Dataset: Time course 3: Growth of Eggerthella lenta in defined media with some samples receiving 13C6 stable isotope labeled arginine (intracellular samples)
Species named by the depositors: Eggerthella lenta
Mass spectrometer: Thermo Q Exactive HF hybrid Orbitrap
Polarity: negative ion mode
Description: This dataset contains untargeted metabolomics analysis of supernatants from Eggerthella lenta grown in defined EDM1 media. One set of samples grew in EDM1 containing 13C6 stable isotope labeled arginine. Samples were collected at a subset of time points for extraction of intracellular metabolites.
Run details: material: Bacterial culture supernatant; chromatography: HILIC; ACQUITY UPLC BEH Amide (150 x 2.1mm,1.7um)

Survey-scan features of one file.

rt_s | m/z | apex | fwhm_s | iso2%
503 | 240.8711 | 2.1e4 | 13 | -
503 | 404.1054 | 2.0e4 | 4 | -
503 | 260.9165 | 1.4e4 | 9 | -
503 | 160.9356 | 6.3e4 | 18 | -
503 | 91.0004 | 1.8e4 | 5 | -
503 | 118.0295 | 1.6e4 | 9 | -
503 | 91.0084 | 1.5e4 | 4 | -
503 | 217.8658 | 1.5e4 | 11 | -
503 | 316.9481 | 1.4e4 | 10 | -
504 | 115.9433 | 4.1e4 | 10 | -
505 | 346.9995 | 1.2e5 | 3 | -
505 | 215.8769 | 8.2e4 | 11 | -
505 | 424.9427 | 3.8e4 | 3 | -
505 | 153.8686 | 3.3e4 | 10 | -
505 | 414.9871 | 3.2e4 | 4 | -
505 | 315.8338 | 2.5e4 | 8 | -
505 | 215.8690 | 2.1e4 | 10 | -
505 | 362.9733 | 1.9e4 | 3 | -
505 | 325.8627 | 1.8e4 | 13 | -
505 | 229.9523 | 1.7e4 | 12 | -
505 | 172.8306 | 1.6e4 | 7 | -
505 | 196.9031 | 1.4e4 | 13 | -
506 | 90.9874 | 4.2e4 | 4 | -
506 | 165.8945 | 4.0e4 | 14 | -
506 | 189.8582 | 2.0e4 | 8 | -
507 | 213.8800 | 2.0e5 | 12 | -
507 | 214.8800 | 4.0e4 | 12 | -
507 | 174.9562 | 2.7e4 | 17 | -
507 | 248.9605 | 2.4e4 | 12 | -
507 | 170.8710 | 2.0e4 | 8 | -
507 | 104.9539 | 1.4e4 | 12 | -
507 | 129.9758 | 1.1e5 | 8 | -
507 | 255.8223 | 5.7e4 | 7 | -
507 | 201.9062 | 5.2e4 | 18 | -
507 | 257.8196 | 4.7e4 | 7 | -
507 | 115.9244 | 3.8e4 | 6 | -
507 | 160.8421 | 3.6e4 | 12 | -
507 | 119.9076 | 3.6e4 | 18 | -
507 | 265.8512 | 3.4e4 | 9 | -
507 | 162.8391 | 3.1e4 | 12 | -
507 | 161.9138 | 3.0e4 | 11 | -
507 | 180.9731 | 2.9e4 | 12 | -
507 | 199.8512 | 2.7e4 | 16 | -
507 | 61.9975 | 2.7e4 | 16 | -
507 | 326.9037 | 2.6e4 | 12 | -
507 | 170.8334 | 2.6e4 | 8 | -
507 | 229.9012 | 2.5e4 | 10 | -
507 | 155.8657 | 2.4e4 | 9 | -
507 | 267.8482 | 2.4e4 | 8 | -
507 | 285.9089 | 2.4e4 | 11 | -
507 | 219.8456 | 2.3e4 | 8 | -
507 | 317.8307 | 2.2e4 | 7 | -
507 | 188.9332 | 2.0e4 | 20 | -
507 | 207.9187 | 2.0e4 | 11 | -
507 | 335.8915 | 1.9e4 | 11 | -
507 | 221.8427 | 1.9e4 | 7 | -
507 | 192.9114 | 1.8e4 | 17 | -
507 | 394.8913 | 1.7e4 | 6 | -
507 | 121.9046 | 1.6e4 | 14 | -
507 | 229.8744 | 1.5e4 | 18 | -
507 | 239.9034 | 1.5e4 | 15 | -
507 | 154.9283 | 1.5e4 | 20 | -
507 | 168.8364 | 1.4e4 | 8 | -
507 | 174.8872 | 1.4e4 | 16 | -
508 | 119.9470 | 6.6e4 | 15 | -
508 | 102.9569 | 3.4e4 | 14 | -
508 | 135.8948 | 3.4e4 | 17 | -
508 | 180.8997 | 3.1e4 | 12 | -
508 | 121.9440 | 2.4e4 | 17 | -
508 | 181.9473 | 2.0e4 | 18 | -
508 | 178.9033 | 1.7e4 | 12 | -
508 | 90.9337 | 1.6e4 | 18 | -
508 | 116.9066 | 1.6e4 | 9 | -
508 | 259.8164 | 1.5e4 | 8 | -
509 | 134.8652 | 4.6e4 | 16 | -
509 | 164.9571 | 4.1e4 | 16 | -
509 | 187.8611 | 2.7e4 | 8 | -
509 | 196.8950 | 2.1e4 | 14 | -
509 | 275.8800 | 1.8e4 | 14 | -
509 | 116.9334 | 1.4e4 | 5 | -
509 | 349.8674 | 1.3e4 | 10 | -
509 | 163.8975 | 1.1e5 | 14 | -
509 | 177.9032 | 9.3e4 | 16 | -
509 | 223.9087 | 6.8e4 | 14 | -
509 | 232.0263 | 4.4e4 | 4 | -
509 | 192.9289 | 4.1e4 | 22 | -
509 | 258.9161 | 3.9e4 | 12 | -
509 | 192.9002 | 3.4e4 | 11 | -
509 | 184.9160 | 2.7e4 | 16 | -
509 | 294.8312 | 2.2e4 | 9 | -
509 | 225.8976 | 1.9e4 | 13 | -
509 | 211.8856 | 1.5e4 | 8 | -
509 | 142.9818 | 1.4e4 | 16 | -
509 | 132.9002 | 1.4e4 | 17 | -
510 | 144.9559 | 2.3e4 | 14 | -
510 | 136.8631 | 2.2e4 | 15 | -
510 | 194.9244 | 2.0e4 | 11 | -
510 | 143.9156 | 1.8e4 | 18 | -
510 | 194.8977 | 1.6e4 | 9 | -
510 | 156.0304 | 1.5e4 | 7 | -
511 | 91.0194 | 5.9e4 | 17 | -
511 | 284.0978 | 3.3e4 | 4 | -
511 | 188.0678 | 2.0e4 | 4 | -
511 | 207.0512 | 1.7e4 | 19 | -
511 | 135.0107 | 1.6e4 | 12 | -
511 | 128.0717 | 1.5e4 | 19 | -
512 | 127.0514 | 1.9e5 | 4 | -
512 | 173.1045 | 1.8e5 | 3 | -
512 | 331.9957 | 1.7e5 | 4 | -
512 | 111.0201 | 1.7e5 | 18 | -
512 | 96.9697 | 1.6e5 | 4 | -
512 | 227.9846 | 1.1e5 | 4 | -
512 | 285.9900 | 7.7e4 | 3 | -
512 | 202.9291 | 6.1e4 | 37 | -
512 | 265.0209 | 6.1e4 | 4 | -
512 | 391.0563 | 5.9e4 | 3 | -
512 | 281.0368 | 5.9e4 | 4 | -
512 | 381.1008 | 5.6e4 | 3 | -
512 | 90.9877 | 5.2e4 | 11 | -
512 | 290.9924 | 4.1e4 | 4 | -
512 | 384.1620 | 3.9e4 | 2 | -
512 | 279.1060 | 3.5e4 | 3 | -
512 | 381.0272 | 3.1e4 | 3 | -
512 | 181.0386 | 3.1e4 | 3 | -
512 | 263.9613 | 3.0e4 | 3 | -
512 | 286.1023 | 2.8e4 | 4 | -
512 | 229.0234 | 2.7e4 | 4 | -
512 | 147.9270 | 2.7e4 | 4 | -
512 | 144.0455 | 2.5e4 | 16 | -
512 | 323.9725 | 1.9e4 | 3 | -
512 | 313.1133 | 2.4e5 | 4 | -
512 | 89.0245 | 1.8e5 | 29 | -
512 | 244.9870 | 1.1e5 | 4 | -
512 | 291.1313 | 7.2e4 | 3 | -
512 | 200.9974 | 7.2e4 | 3 | -
512 | 203.0207 | 7.1e4 | 4 | -
512 | 182.9866 | 6.6e4 | 3 | -
512 | 208.0576 | 5.3e4 | 3 | -
512 | 284.9798 | 5.0e4 | 4 | -
512 | 146.0590 | 4.8e4 | 3 | -
512 | 232.0002 | 4.2e4 | 5 | -
512 | 243.0389 | 4.0e4 | 5 | -
512 | 171.9319 | 3.8e4 | 21 | -
512 | 91.0206 | 3.5e4 | 5 | -
512 | 205.0178 | 2.5e4 | 4 | -
512 | 175.9246 | 2.4e4 | 18 | -
512 | 125.0356 | 2.3e4 | 5 | -
512 | 171.9107 | 1.9e4 | 18 | -
512 | 358.9801 | 1.9e4 | 4 | -
512 | 100.9532 | 1.8e4 | 4 | -
512 | 436.0535 | 1.7e4 | 3 | -
512 | 316.0006 | 1.7e4 | 3 | -
512 | 349.0240 | 1.5e4 | 4 | -
512 | 270.9351 | 1.4e4 | 3 | -
512 | 112.9645 | 1.4e4 | 9 | -
512 | 231.9494 | 1.3e4 | 6 | -
513 | 220.0077 | 1.9e4 | 7 | -
514 | 449.0877 | 1.4e4 | 3 | -
514 | 272.0866 | 1.6e5 | 3 | -
514 | 350.0295 | 4.6e4 | 3 | -
514 | 408.0593 | 4.5e4 | 3 | -
515 | 149.0455 | 1.6e5 | 7 | -
515 | 86.0248 | 1.2e5 | 3 | -
515 | 188.1041 | 5.9e4 | 3 | -
515 | 323.0015 | 5.5e4 | 3 | -
515 | 339.0327 | 5.4e4 | 4 | -
515 | 169.9753 | 4.0e4 | 4 | -
515 | 411.9827 | 3.4e4 | 5 | -
515 | 80.9475 | 2.7e4 | 3 | -
515 | 370.0408 | 2.6e4 | 5 | -
515 | 277.9206 | 2.5e4 | 4 | -
515 | 250.1044 | 2.4e4 | 3 | -
515 | 148.0333 | 2.2e4 | 4 | -
515 | 165.0193 | 2.1e4 | 7 | -
515 | 426.0726 | 2.1e4 | 6 | -
515 | 177.0406 | 1.7e4 | 10 | -
516 | 341.9997 | 1.0e5 | 4 | -
516 | 368.0402 | 8.1e4 | 5 | -
516 | 216.0675 | 6.7e4 | 4 | -
516 | 264.9978 | 2.4e4 | 5 | -
516 | 290.0372 | 2.2e4 | 5 | -
516 | 409.0435 | 2.2e4 | 3 | -
516 | 137.0245 | 1.6e4 | 7 | -
516 | 142.9604 | 1.4e4 | 5 | -
516 | 72.0092 | 2.4e5 | 4 | -
516 | 203.9605 | 2.2e5 | 6 | -
516 | 159.9708 | 1.9e5 | 6 | -
516 | 367.0329 | 1.5e5 | 5 | -
516 | 211.9896 | 1.4e5 | 4 | -
516 | 104.3348 | 9.5e4 | 3 | -
516 | 103.7372 | 9.2e4 | 3 | -
516 | 202.0124 | 7.0e4 | 5 | -
516 | 304.0006 | 6.5e4 | 4 | -
516 | 144.0302 | 5.1e4 | 5 | -
516 | 190.0358 | 4.4e4 | 3 | -
516 | 330.9849 | 2.9e4 | 7 | -
516 | 312.9989 | 2.9e4 | 6 | -
516 | 358.0848 | 2.7e4 | 3 | -
516 | 438.0282 | 2.4e4 | 5 | -
516 | 144.9264 | 2.3e4 | 6 | -
